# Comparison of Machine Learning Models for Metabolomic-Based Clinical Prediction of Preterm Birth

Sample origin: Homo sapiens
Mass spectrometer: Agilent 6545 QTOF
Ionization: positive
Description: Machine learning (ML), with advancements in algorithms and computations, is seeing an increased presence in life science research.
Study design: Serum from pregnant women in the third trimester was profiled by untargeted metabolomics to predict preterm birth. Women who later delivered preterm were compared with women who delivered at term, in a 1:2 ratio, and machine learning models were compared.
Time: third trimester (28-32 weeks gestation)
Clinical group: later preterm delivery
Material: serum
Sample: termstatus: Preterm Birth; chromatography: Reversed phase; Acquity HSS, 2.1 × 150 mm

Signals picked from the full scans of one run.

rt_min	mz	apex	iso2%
5.79	357.187	2.9e3	-
5.81	265.104	1.0e3	-
5.81	591.316	1.3e3	-
5.81	203.104	1.2e3	-
5.81	263.125	6.9e2	-
5.82	200.128	2.5e3	-
5.82	241.140	2.1e3	-
5.82	269.099	1.8e3	-
5.82	274.141	1.3e3	-
5.82	281.135	1.0e3	-
5.82	507.276	8.4e2	-
5.82	251.088	2.5e3	-
5.82	359.008	8.8e2	-
5.82	300.216	8.4e2	-
5.82	225.110	8.3e2	-
5.83	246.130	1.4e3	-
5.83	112.991	8.8e2	-
5.83	309.164	6.8e2	-
5.83	296.107	8.0e2	-
5.84	456.140	8.5e2	-
5.84	341.189	8.2e2	-
5.84	189.049	7.9e2	-
5.84	337.093	3.6e3	16
5.84	107.966	3.2e3	-
5.84	343.066	3.0e3	-
5.84	419.194	2.4e3	-
5.84	161.065	2.0e3	-
5.84	311.146	1.1e3	-
5.84	273.070	1.1e3	-
5.84	190.001	9.8e2	-
5.84	550.177	8.5e2	-
5.84	303.080	6.3e2	-
5.84	260.931	6.2e2	-
5.85	99.080	5.0e3	-
5.85	425.211	4.9e3	-
5.85	360.057	3.1e3	-
5.85	188.000	3.1e3	-
5.85	281.097	3.1e3	-
5.85	223.048	2.9e3	-
5.85	155.038	2.7e3	-
